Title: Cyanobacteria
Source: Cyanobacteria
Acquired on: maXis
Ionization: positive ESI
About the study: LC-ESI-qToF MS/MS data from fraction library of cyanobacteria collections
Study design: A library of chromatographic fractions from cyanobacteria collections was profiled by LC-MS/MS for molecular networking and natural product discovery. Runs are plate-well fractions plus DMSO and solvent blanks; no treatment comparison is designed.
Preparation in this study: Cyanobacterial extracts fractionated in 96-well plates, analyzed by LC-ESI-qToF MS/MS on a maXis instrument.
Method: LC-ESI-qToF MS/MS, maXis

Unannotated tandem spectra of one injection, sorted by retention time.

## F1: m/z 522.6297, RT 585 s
(142.939, 48)
(185.128, 47)
(247.136, 82)
(266.175, 69)
(329.163, 53)
(379.274, 61)
(388.858, 98)
(443.257, 52)
(456.834, 51)
(480.514, 100)
(519.356, 72)
(520.274, 77)
(520.378, 51)
(520.576, 79)

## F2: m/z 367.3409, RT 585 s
(113.988, 59)
(115.960, 55)
(137.056, 61)
(163.109, 76)
(173.134, 76)
(246.142, 73)
(249.143, 64)
(263.164, 59)
(276.144, 100)
(351.391, 61)
(365.198, 61)

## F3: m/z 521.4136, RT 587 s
(109.107, 67)
(132.993, 64)
(137.131, 73)
(147.119, 81)
(165.088, 67)
(187.064, 81)
(199.124, 64)
(270.313, 71)
(279.120, 64)
(320.868, 77)
(367.309, 85)
(424.856, 71)
(505.406, 100)
(519.358, 88)

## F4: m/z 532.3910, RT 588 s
(155.087, 47)
(188.103, 42)
(210.118, 45)
(226.948, 77)
(362.935, 73)
(367.229, 44)
(367.318, 69)
(474.276, 46)
(521.360, 83)
(521.863, 71)
(529.379, 100)
(529.891, 49)
(530.375, 98)
(530.529, 79)

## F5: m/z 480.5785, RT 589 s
(161.130, 31)
(169.050, 34)
(225.131, 33)
(231.143, 34)
(240.178, 28)
(244.226, 37)
(256.262, 43)
(367.318, 100)
(374.226, 39)
(409.156, 34)
(414.273, 33)
(415.270, 31)
(442.755, 31)
(477.356, 29)

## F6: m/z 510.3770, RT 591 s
(166.084, 11)
(226.953, 9)
(232.120, 13)
(270.318, 9)
(338.740, 7)
(400.192, 7)
(442.890, 7)
(493.423, 7)
(500.848, 7)
(507.329, 12)
(507.806, 10)
(508.310, 11)
(508.360, 10)
(508.579, 100)

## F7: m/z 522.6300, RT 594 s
(223.176, 49)
(253.881, 46)
(255.164, 44)
(270.315, 62)
(320.869, 60)
(445.742, 44)
(451.342, 71)
(452.337, 81)
(488.331, 100)
(488.837, 80)
(519.366, 44)
(520.443, 44)
(520.578, 100)
(520.627, 47)

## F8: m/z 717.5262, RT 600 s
(158.961, 42)
(211.143, 24)
(365.157, 54)
(430.914, 33)
(442.879, 17)
(444.856, 19)
(457.045, 15)
(461.235, 27)
(648.436, 18)
(653.431, 25)
(699.444, 17)
(713.455, 25)
(714.456, 22)
(715.465, 100)

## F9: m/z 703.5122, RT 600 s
(137.103, 56)
(151.124, 56)
(175.059, 53)
(217.260, 54)
(226.947, 78)
(271.183, 53)
(355.222, 55)
(362.932, 73)
(420.339, 82)
(430.915, 54)
(466.531, 56)
(514.388, 100)
(515.384, 56)
(605.004, 59)

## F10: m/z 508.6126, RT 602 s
(135.120, 88)
(157.061, 56)
(158.965, 45)
(175.112, 57)
(185.882, 46)
(226.950, 100)
(284.284, 47)
(312.253, 50)
(363.777, 49)
(374.873, 48)
(424.943, 48)
(444.810, 56)
(453.783, 70)
(491.330, 47)

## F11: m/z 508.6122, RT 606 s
(221.165, 24)
(226.951, 43)
(249.109, 45)
(266.182, 20)
(291.155, 20)
(301.059, 25)
(306.890, 35)
(390.265, 22)
(467.362, 27)
(505.348, 100)
(505.439, 23)
(506.275, 26)
(506.361, 68)
(506.422, 60)

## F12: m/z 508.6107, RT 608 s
(149.025, 32)
(197.065, 32)
(256.261, 46)
(284.296, 40)
(294.820, 32)
(351.180, 34)
(365.705, 29)
(437.225, 27)
(443.355, 35)
(461.251, 39)
(490.599, 28)
(505.348, 100)
(506.293, 27)
(506.349, 34)

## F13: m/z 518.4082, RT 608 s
(130.160, 10)
(249.063, 24)
(250.073, 16)
(298.107, 11)
(305.131, 51)
(306.920, 11)
(348.674, 11)
(361.191, 55)
(362.197, 28)
(405.843, 11)
(417.255, 19)
(418.284, 18)
(473.318, 100)
(474.319, 27)

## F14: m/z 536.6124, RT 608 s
(169.103, 5)
(203.907, 5)
(209.015, 5)
(209.125, 5)
(264.927, 5)
(265.960, 6)
(271.164, 8)
(308.093, 6)
(343.055, 5)
(352.815, 6)
(495.299, 100)
(496.304, 49)
(497.308, 10)
(505.309, 5)

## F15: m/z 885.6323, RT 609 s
(226.951, 7)
(243.030, 5)
(301.138, 5)
(323.233, 4)
(413.265, 37)
(414.268, 21)
(430.905, 5)
(494.565, 48)
(495.299, 100)
(495.565, 21)
(496.304, 47)
(497.300, 9)
(810.573, 5)
(883.592, 5)

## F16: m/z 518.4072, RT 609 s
(249.064, 29)
(250.073, 13)
(305.128, 65)
(361.190, 58)
(362.194, 24)
(399.914, 13)
(404.348, 14)
(409.326, 19)
(417.256, 19)
(473.315, 100)
(474.320, 31)
(485.366, 13)
(497.433, 13)
(515.366, 17)

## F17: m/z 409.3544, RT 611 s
(71.034, 55)
(95.086, 61)
(107.123, 46)
(109.100, 52)
(127.110, 59)
(142.076, 45)
(235.240, 48)
(257.180, 47)
(269.216, 48)
(301.143, 47)
(351.988, 54)
(393.347, 70)
(395.363, 100)
(407.307, 74)

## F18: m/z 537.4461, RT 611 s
(78.963, 13)
(155.037, 13)
(241.113, 13)
(259.192, 13)
(281.178, 14)
(284.291, 41)
(289.787, 14)
(296.339, 19)
(364.780, 13)
(470.296, 15)
(495.296, 100)
(496.307, 31)
(497.314, 20)
(535.384, 40)

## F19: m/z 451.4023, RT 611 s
(133.100, 23)
(153.127, 7)
(179.101, 9)
(197.118, 8)
(203.180, 8)
(215.138, 8)
(224.808, 8)
(243.120, 7)
(262.019, 8)
(384.705, 10)
(413.267, 100)
(414.269, 23)
(449.244, 9)
(449.254, 8)

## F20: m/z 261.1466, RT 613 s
(113.129, 58)
(140.916, 58)
(146.967, 82)
(173.108, 63)
(180.944, 66)
(188.985, 68)
(210.008, 73)
(216.835, 68)
(259.108, 47)
(259.141, 60)
(259.166, 68)
(259.195, 100)
(259.286, 56)

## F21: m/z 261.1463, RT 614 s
(162.977, 88)
(189.997, 76)
(215.881, 98)
(219.092, 75)
(242.205, 100)
(259.113, 92)
(259.167, 57)

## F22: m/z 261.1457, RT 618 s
(111.152, 59)
(141.089, 58)
(162.942, 43)
(177.958, 59)
(183.132, 50)
(192.982, 44)
(198.995, 43)
(219.093, 50)
(243.130, 57)
(243.807, 56)
(246.059, 49)
(258.278, 100)
(259.110, 52)
(259.301, 49)

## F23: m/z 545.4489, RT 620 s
(269.204, 44)
(289.178, 44)
(303.145, 50)
(307.143, 57)
(339.048, 47)
(371.168, 44)
(434.888, 46)
(449.777, 47)
(453.331, 63)
(481.269, 65)
(499.376, 100)
(504.360, 52)
(542.841, 52)
(543.324, 67)

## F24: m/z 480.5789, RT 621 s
(118.971, 78)
(186.183, 62)
(226.986, 100)
(228.225, 59)
(228.265, 66)
(240.295, 68)
(242.290, 58)
(256.261, 58)
(256.290, 87)
(257.240, 64)
(344.235, 84)
(351.231, 72)
(435.016, 87)
(437.190, 64)

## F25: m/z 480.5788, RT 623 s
(149.059, 84)
(155.171, 86)
(165.088, 98)
(185.093, 90)
(191.134, 100)
(211.146, 80)
(215.142, 90)
(218.909, 82)
(251.154, 75)
(256.255, 80)
(256.293, 94)
(335.189, 80)
(340.299, 94)
(477.305, 78)

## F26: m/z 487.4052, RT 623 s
(142.079, 82)
(147.027, 68)
(159.113, 76)
(165.093, 61)
(167.107, 64)
(172.104, 58)
(210.860, 83)
(231.131, 61)
(233.126, 67)
(339.281, 100)
(340.297, 62)
(352.811, 61)
(385.225, 64)
(485.293, 75)

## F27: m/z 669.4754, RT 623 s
(226.951, 83)
(301.209, 27)
(311.301, 36)
(313.271, 23)
(339.155, 100)
(340.160, 30)
(414.188, 31)
(527.413, 29)
(537.941, 28)
(546.397, 24)
(599.458, 31)
(601.466, 32)
(667.409, 29)
(667.453, 26)

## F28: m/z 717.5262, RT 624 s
(134.053, 8)
(173.046, 10)
(186.051, 23)
(226.961, 8)
(306.107, 9)
(434.361, 16)
(461.238, 11)
(510.383, 8)
(528.402, 100)
(529.403, 32)
(530.401, 10)
(610.431, 15)
(611.424, 13)
(715.491, 10)

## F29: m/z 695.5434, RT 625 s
(95.048, 29)
(112.075, 100)
(112.096, 26)
(190.085, 50)
(190.109, 30)
(202.030, 28)
(357.296, 27)
(458.297, 29)
(493.857, 37)
(506.420, 59)
(507.436, 37)
(628.432, 30)
(663.422, 31)
(693.467, 49)

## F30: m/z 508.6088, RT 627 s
(158.963, 53)
(183.097, 28)
(191.139, 28)
(200.210, 28)
(205.086, 30)
(256.262, 100)
(256.299, 33)
(262.964, 28)
(284.288, 36)
(439.291, 30)
(442.208, 28)
(463.390, 40)
(505.403, 33)
(506.292, 33)

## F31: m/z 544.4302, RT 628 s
(135.051, 46)
(226.953, 45)
(229.121, 40)
(244.167, 100)
(246.081, 40)
(252.874, 52)
(288.156, 93)
(289.160, 85)
(451.747, 55)
(456.446, 40)
(500.405, 47)
(501.404, 81)
(507.808, 42)
(541.387, 64)

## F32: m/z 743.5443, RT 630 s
(186.053, 16)
(212.067, 12)
(226.953, 19)
(299.136, 14)
(306.107, 15)
(461.377, 17)
(486.410, 10)
(554.419, 100)
(554.507, 10)
(555.419, 21)
(636.458, 14)
(696.506, 13)
(698.184, 11)
(741.503, 17)

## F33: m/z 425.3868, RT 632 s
(97.063, 64)
(110.022, 88)
(121.100, 73)
(153.054, 100)
(177.127, 83)
(184.887, 73)
(211.146, 68)
(219.130, 100)
(220.931, 92)
(251.145, 81)
(297.220, 71)
(301.162, 68)
(338.122, 76)
(359.142, 78)

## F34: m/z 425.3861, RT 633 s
(175.990, 86)
(200.232, 71)
(204.120, 87)
(207.171, 73)
(213.030, 70)
(229.156, 84)
(273.176, 100)
(325.218, 75)
(336.327, 71)
(354.348, 84)
(362.885, 77)
(368.221, 71)
(423.180, 75)
(423.343, 80)

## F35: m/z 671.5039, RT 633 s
(167.026, 22)
(235.100, 21)
(237.112, 21)
(254.154, 25)
(271.178, 100)
(272.160, 31)
(290.171, 60)
(311.307, 23)
(415.219, 56)
(416.225, 23)
(527.416, 45)
(547.427, 26)
(668.450, 24)
(669.460, 69)

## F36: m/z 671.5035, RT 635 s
(271.252, 50)
(289.191, 47)
(290.170, 55)
(291.168, 44)
(302.147, 47)
(311.283, 49)
(337.964, 45)
(369.184, 47)
(395.219, 48)
(415.220, 100)
(527.419, 100)
(528.405, 73)
(625.461, 49)
(669.479, 90)

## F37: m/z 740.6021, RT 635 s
(112.074, 34)
(178.085, 15)
(200.956, 13)
(226.952, 17)
(250.176, 28)
(272.126, 18)
(279.136, 13)
(284.131, 16)
(350.843, 12)
(439.256, 54)
(528.396, 14)
(695.495, 100)
(696.500, 26)
(697.501, 16)

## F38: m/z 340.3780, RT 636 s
(177.111, 57)
(204.985, 67)
(208.893, 69)
(222.039, 52)
(263.122, 61)
(279.139, 67)
(299.038, 54)
(301.179, 64)
(301.252, 85)
(338.339, 100)

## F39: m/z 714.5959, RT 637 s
(178.123, 4)
(226.949, 3)
(272.158, 16)
(306.116, 4)
(354.192, 5)
(384.174, 4)
(434.359, 4)
(461.241, 100)
(462.243, 23)
(463.241, 4)
(528.400, 25)
(529.405, 9)
(610.428, 7)

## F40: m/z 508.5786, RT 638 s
(256.261, 10)
(284.293, 10)
(284.321, 8)
(284.354, 5)
(350.243, 6)
(371.156, 6)
(372.161, 7)
(441.292, 11)
(497.282, 5)
(505.336, 7)
(505.983, 6)
(506.390, 5)
(506.580, 5)
(508.578, 100)

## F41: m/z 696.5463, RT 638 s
(112.076, 43)
(158.961, 19)
(226.954, 14)
(250.171, 16)
(312.161, 12)
(379.215, 13)
(380.217, 25)
(439.255, 100)
(440.259, 28)
(692.474, 48)
(693.481, 57)
(694.398, 11)
(694.478, 42)
(694.573, 12)

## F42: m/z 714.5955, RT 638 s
(109.101, 6)
(172.039, 9)
(186.051, 7)
(226.950, 7)
(272.159, 13)
(354.188, 6)
(383.174, 8)
(417.218, 9)
(434.358, 10)
(461.239, 100)
(462.239, 32)
(528.401, 23)
(529.398, 9)
(610.426, 13)

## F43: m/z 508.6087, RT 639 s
(175.078, 40)
(226.951, 92)
(256.263, 68)
(258.269, 48)
(270.315, 50)
(306.897, 44)
(439.144, 39)
(440.163, 35)
(441.292, 100)
(442.294, 60)
(448.781, 39)
(467.813, 36)
(505.348, 70)
(506.566, 45)

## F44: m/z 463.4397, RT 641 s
(108.073, 27)
(127.148, 28)
(141.124, 30)
(149.019, 31)
(158.968, 100)
(226.949, 68)
(228.910, 51)
(283.171, 29)
(306.149, 27)
(332.981, 28)
(393.209, 38)
(416.236, 28)
(461.278, 56)
(461.355, 47)

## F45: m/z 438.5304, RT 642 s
(141.127, 73)
(197.107, 82)
(306.975, 100)
(369.077, 73)
(390.851, 71)
(391.150, 64)
(406.716, 95)
(424.307, 80)
(436.267, 78)

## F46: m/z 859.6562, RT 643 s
(251.063, 8)
(280.155, 7)
(320.865, 8)
(430.912, 9)
(438.503, 8)
(439.507, 11)
(441.296, 100)
(442.299, 28)
(443.306, 7)
(552.833, 7)
(583.290, 7)
(656.427, 7)
(669.469, 8)
(780.651, 7)

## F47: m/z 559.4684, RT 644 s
(226.954, 10)
(283.174, 7)
(424.376, 13)
(425.139, 9)
(428.321, 9)
(463.274, 8)
(467.346, 25)
(468.352, 13)
(513.390, 100)
(514.395, 20)
(515.397, 8)
(531.415, 8)
(557.245, 8)
(557.363, 9)

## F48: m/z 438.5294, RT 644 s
(96.081, 63)
(171.012, 73)
(214.248, 65)
(231.083, 75)
(242.278, 100)
(296.363, 65)
(306.912, 77)
(355.143, 70)
(367.125, 68)
(371.167, 77)
(419.348, 75)
(423.262, 87)
(436.433, 65)
(436.716, 70)

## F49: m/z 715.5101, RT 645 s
(226.951, 18)
(252.880, 20)
(272.158, 100)
(304.098, 22)
(435.355, 23)
(446.366, 18)
(455.362, 22)
(459.224, 87)
(460.224, 32)
(461.236, 42)
(528.398, 78)
(529.402, 28)
(648.482, 19)
(711.464, 23)

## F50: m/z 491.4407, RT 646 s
(140.961, 65)
(234.155, 69)
(242.277, 86)
(256.297, 70)
(314.046, 64)
(340.266, 73)
(379.923, 61)
(445.377, 100)
(453.830, 77)
(469.787, 65)
(487.341, 70)
(487.830, 64)
(488.842, 77)
(489.823, 79)

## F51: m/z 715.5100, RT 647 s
(130.076, 18)
(226.949, 26)
(265.054, 19)
(272.158, 56)
(273.171, 44)
(434.359, 26)
(447.897, 20)
(459.223, 48)
(460.230, 21)
(461.227, 18)
(461.256, 22)
(528.403, 100)
(530.410, 32)
(713.440, 26)

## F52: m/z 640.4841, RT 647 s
(226.950, 91)
(228.197, 77)
(268.307, 71)
(301.187, 95)
(375.854, 75)
(382.193, 75)
(385.205, 94)
(386.231, 72)
(441.288, 66)
(569.310, 100)
(607.471, 78)
(622.858, 77)
(637.967, 77)
(638.448, 86)

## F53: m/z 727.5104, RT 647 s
(184.890, 93)
(200.951, 55)
(226.946, 68)
(238.900, 50)
(319.260, 42)
(388.858, 65)
(401.951, 43)
(405.218, 44)
(430.860, 44)
(640.944, 45)
(685.427, 66)
(686.439, 73)
(725.470, 73)
(725.501, 100)

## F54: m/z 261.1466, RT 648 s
(157.104, 72)
(190.980, 64)
(202.868, 74)
(247.231, 60)
(259.026, 74)
(259.284, 100)

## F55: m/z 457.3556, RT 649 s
(184.891, 73)
(226.946, 85)
(252.877, 69)
(254.999, 88)
(277.172, 86)
(289.094, 81)
(289.121, 73)
(327.207, 75)
(389.221, 83)
(417.294, 71)
(424.784, 80)
(454.514, 78)
(455.271, 100)
(455.318, 88)

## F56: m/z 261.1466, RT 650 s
(117.060, 47)
(125.043, 71)
(156.949, 52)
(156.977, 52)
(161.143, 40)
(162.947, 43)
(174.116, 42)
(190.903, 46)
(193.082, 50)
(207.020, 46)
(243.888, 46)
(259.077, 100)
(259.118, 39)
(259.279, 73)

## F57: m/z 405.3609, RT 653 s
(127.036, 4)
(138.866, 5)
(139.037, 100)
(140.038, 10)
(195.136, 5)
(200.857, 5)
(223.135, 5)
(301.196, 5)
(326.324, 4)
(337.097, 5)
(351.171, 4)
(390.830, 5)
(403.124, 7)
(403.318, 26)

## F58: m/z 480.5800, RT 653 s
(100.056, 24)
(223.057, 17)
(256.296, 16)
(322.756, 18)
(345.232, 21)
(371.159, 22)
(401.339, 16)
(405.256, 20)
(436.366, 16)
(438.485, 17)
(441.296, 100)
(442.296, 37)
(478.317, 42)
(479.037, 18)

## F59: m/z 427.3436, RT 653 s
(161.018, 22)
(172.174, 18)
(226.950, 100)
(288.920, 20)
(292.963, 21)
(301.120, 18)
(311.314, 18)
(354.371, 19)
(355.042, 21)
(357.070, 18)
(408.379, 18)
(424.487, 36)
(425.285, 18)
(425.457, 37)

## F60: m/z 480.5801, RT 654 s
(142.994, 31)
(158.962, 33)
(226.947, 60)
(243.940, 33)
(254.141, 31)
(285.153, 31)
(344.154, 30)
(369.857, 31)
(411.729, 56)
(441.294, 100)
(442.303, 61)
(475.815, 36)
(477.308, 54)
(478.236, 31)

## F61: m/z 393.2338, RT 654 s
(123.039, 51)
(158.963, 67)
(173.019, 69)
(204.049, 57)
(226.950, 100)
(227.190, 51)
(247.130, 86)
(346.794, 51)
(391.202, 49)
(391.283, 60)

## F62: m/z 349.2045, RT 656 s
(160.121, 95)
(245.187, 83)
(285.019, 50)
(328.012, 100)
(340.067, 83)
(346.298, 61)
(347.129, 64)
(347.174, 58)
(347.254, 55)

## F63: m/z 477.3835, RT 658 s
(158.962, 28)
(216.917, 29)
(226.956, 36)
(242.280, 32)
(256.296, 38)
(272.959, 29)
(313.294, 36)
(341.320, 30)
(439.311, 35)
(442.227, 39)
(474.391, 39)
(474.462, 100)
(475.458, 33)
(475.491, 28)

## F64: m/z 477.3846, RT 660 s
(107.963, 30)
(141.165, 30)
(149.019, 57)
(170.045, 48)
(243.096, 30)
(243.934, 30)
(338.950, 39)
(341.244, 30)
(444.798, 40)
(474.359, 31)
(474.464, 100)
(475.326, 57)
(475.373, 30)
(475.460, 30)

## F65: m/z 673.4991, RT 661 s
(193.096, 11)
(226.949, 18)
(252.879, 13)
(274.186, 12)
(347.123, 15)
(356.203, 21)
(397.300, 14)
(417.298, 13)
(422.268, 100)
(423.277, 21)
(604.429, 12)
(640.454, 21)
(670.522, 20)
(671.399, 15)

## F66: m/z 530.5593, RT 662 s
(153.130, 24)
(212.200, 22)
(226.949, 100)
(289.090, 21)
(316.799, 39)
(317.182, 21)
(327.872, 23)
(362.924, 24)
(419.206, 21)
(460.772, 24)
(527.139, 21)
(527.235, 22)
(528.367, 22)
(528.544, 26)

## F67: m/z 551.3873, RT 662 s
(130.158, 7)
(157.840, 7)
(255.211, 8)
(284.296, 12)
(298.347, 8)
(455.306, 12)
(481.328, 8)
(483.277, 7)
(508.543, 100)
(509.547, 51)
(510.538, 7)
(548.341, 14)
(549.344, 10)
(549.416, 8)

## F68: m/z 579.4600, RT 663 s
(226.950, 54)
(273.123, 21)
(306.891, 20)
(308.902, 19)
(377.114, 20)
(430.953, 27)
(486.866, 19)
(511.337, 21)
(536.575, 100)
(537.577, 37)
(576.379, 56)
(576.428, 27)
(577.360, 21)
(577.404, 20)

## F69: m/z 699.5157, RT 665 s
(158.932, 12)
(158.959, 25)
(226.951, 43)
(233.187, 13)
(356.207, 40)
(362.922, 29)
(430.912, 80)
(448.279, 100)
(449.281, 14)
(496.837, 13)
(618.515, 15)
(654.428, 14)
(697.426, 14)
(697.533, 20)

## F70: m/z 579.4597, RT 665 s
(125.094, 31)
(208.143, 29)
(226.951, 41)
(252.877, 29)
(254.289, 31)
(267.156, 33)
(268.172, 35)
(282.287, 31)
(284.293, 31)
(378.821, 35)
(510.553, 35)
(536.577, 100)
(549.435, 30)
(577.485, 31)

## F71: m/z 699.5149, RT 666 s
(158.961, 40)
(210.996, 18)
(226.948, 77)
(274.181, 21)
(356.207, 52)
(362.921, 49)
(430.913, 100)
(448.280, 81)
(498.899, 24)
(523.517, 19)
(579.360, 19)
(669.446, 23)
(669.967, 19)
(697.527, 21)

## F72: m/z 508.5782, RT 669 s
(158.962, 4)
(226.947, 4)
(256.260, 7)
(267.256, 2)
(284.295, 4)
(306.896, 3)
(312.346, 3)
(371.156, 4)
(374.865, 2)
(439.147, 3)
(491.090, 2)
(505.614, 2)
(506.558, 2)
(508.573, 100)

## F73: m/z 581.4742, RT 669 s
(219.114, 17)
(262.853, 16)
(267.153, 28)
(268.155, 19)
(282.312, 27)
(310.927, 16)
(311.963, 21)
(409.179, 16)
(492.545, 26)
(515.752, 15)
(536.572, 46)
(537.585, 33)
(578.864, 16)
(579.413, 100)

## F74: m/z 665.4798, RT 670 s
(123.087, 34)
(158.962, 75)
(215.149, 34)
(226.949, 100)
(248.903, 37)
(311.303, 48)
(362.923, 31)
(430.912, 41)
(498.907, 54)
(597.529, 31)
(605.417, 77)
(662.464, 63)
(663.424, 45)
(663.466, 82)

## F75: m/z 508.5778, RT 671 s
(148.098, 2)
(226.947, 3)
(253.256, 2)
(256.260, 5)
(257.261, 3)
(283.227, 3)
(284.294, 6)
(285.308, 2)
(437.362, 4)
(439.161, 3)
(503.282, 2)
(506.381, 3)
(506.567, 5)
(508.575, 100)

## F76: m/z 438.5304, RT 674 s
(158.962, 37)
(166.973, 27)
(168.119, 35)
(173.017, 54)
(214.256, 58)
(253.874, 34)
(290.071, 27)
(371.159, 100)
(372.018, 33)
(394.229, 30)
(396.275, 27)
(428.984, 34)
(432.028, 28)
(436.210, 32)

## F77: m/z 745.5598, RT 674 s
(129.987, 35)
(176.934, 28)
(189.163, 29)
(217.098, 27)
(226.949, 45)
(320.155, 28)
(430.909, 39)
(463.393, 39)
(528.439, 37)
(556.430, 100)
(557.427, 57)
(638.468, 44)
(639.467, 51)
(704.499, 39)

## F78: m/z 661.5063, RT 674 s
(225.785, 42)
(226.953, 46)
(243.166, 37)
(265.150, 37)
(273.144, 46)
(346.786, 58)
(349.187, 100)
(350.203, 50)
(405.231, 37)
(430.905, 47)
(524.828, 46)
(606.418, 43)
(615.890, 39)
(658.389, 56)

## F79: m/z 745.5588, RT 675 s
(186.050, 33)
(226.949, 26)
(462.389, 42)
(469.261, 25)
(472.904, 30)
(556.432, 100)
(557.433, 43)
(638.459, 51)
(651.856, 24)
(679.523, 30)
(742.448, 25)
(743.448, 29)
(743.519, 38)
(743.613, 22)

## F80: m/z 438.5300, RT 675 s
(141.023, 14)
(173.019, 100)
(174.020, 15)
(186.215, 16)
(186.887, 14)
(187.105, 13)
(216.920, 13)
(242.285, 22)
(249.806, 16)
(303.196, 15)
(337.123, 15)
(371.162, 20)
(411.862, 13)
(436.092, 14)

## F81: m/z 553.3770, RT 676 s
(226.946, 8)
(441.211, 24)
(442.222, 12)
(497.278, 100)
(498.278, 42)
(499.279, 14)
(508.541, 35)
(509.549, 23)
(546.371, 6)
(550.618, 11)
(551.256, 6)
(551.350, 28)
(551.632, 6)
(553.373, 15)

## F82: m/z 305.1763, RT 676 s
(91.056, 50)
(171.059, 61)
(203.106, 52)
(250.036, 52)
(252.019, 49)
(281.055, 45)
(287.194, 52)
(303.104, 54)
(303.135, 100)
(303.183, 56)

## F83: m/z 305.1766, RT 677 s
(142.086, 66)
(235.128, 77)
(266.169, 75)
(277.221, 66)
(303.105, 100)
(303.149, 64)

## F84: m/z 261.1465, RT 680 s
(62.912, 100)
(75.022, 83)
(196.099, 58)
(201.088, 60)
(224.170, 67)
(244.132, 77)
(259.096, 75)
(259.125, 73)
(259.281, 75)

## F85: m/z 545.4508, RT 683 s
(53.014, 76)
(134.998, 84)
(179.064, 86)
(226.953, 86)
(227.947, 98)
(362.916, 84)
(371.179, 76)
(445.805, 94)
(462.936, 82)
(469.325, 80)
(471.371, 84)
(481.227, 90)
(481.263, 100)
(488.401, 80)

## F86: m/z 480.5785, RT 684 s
(209.034, 53)
(226.950, 83)
(228.280, 62)
(243.280, 58)
(265.967, 53)
(276.157, 53)
(284.330, 61)
(284.807, 65)
(364.889, 58)
(421.293, 61)
(441.294, 100)
(442.300, 71)
(477.316, 97)
(478.275, 57)

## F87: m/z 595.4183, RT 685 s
(121.062, 61)
(158.959, 97)
(168.150, 58)
(187.036, 71)
(205.197, 61)
(252.877, 84)
(312.330, 60)
(430.911, 95)
(436.494, 65)
(456.848, 58)
(521.272, 60)
(525.284, 100)
(526.740, 59)
(593.567, 65)

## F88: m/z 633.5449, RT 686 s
(158.964, 17)
(226.949, 91)
(263.196, 24)
(294.937, 13)
(359.254, 21)
(362.923, 64)
(377.265, 100)
(430.913, 70)
(431.923, 23)
(498.896, 30)
(615.487, 20)
(616.488, 14)
(630.436, 60)
(631.447, 30)

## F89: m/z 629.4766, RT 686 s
(241.215, 8)
(263.194, 15)
(313.268, 8)
(317.170, 25)
(318.166, 12)
(359.255, 19)
(373.192, 11)
(377.263, 100)
(378.270, 19)
(519.435, 10)
(593.506, 10)
(595.357, 9)
(607.468, 9)
(615.492, 12)

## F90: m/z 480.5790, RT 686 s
(142.162, 49)
(209.109, 47)
(216.926, 45)
(256.259, 100)
(256.299, 55)
(359.126, 54)
(475.576, 45)
(477.792, 57)
(478.241, 48)
(478.303, 80)
(478.336, 48)
(478.402, 45)
(478.497, 66)
(478.741, 52)

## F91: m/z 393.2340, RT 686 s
(90.980, 50)
(109.060, 32)
(158.966, 24)
(188.993, 44)
(226.950, 100)
(294.235, 51)
(315.762, 38)
(336.356, 33)
(349.201, 31)
(391.118, 31)
(391.193, 38)
(391.315, 38)
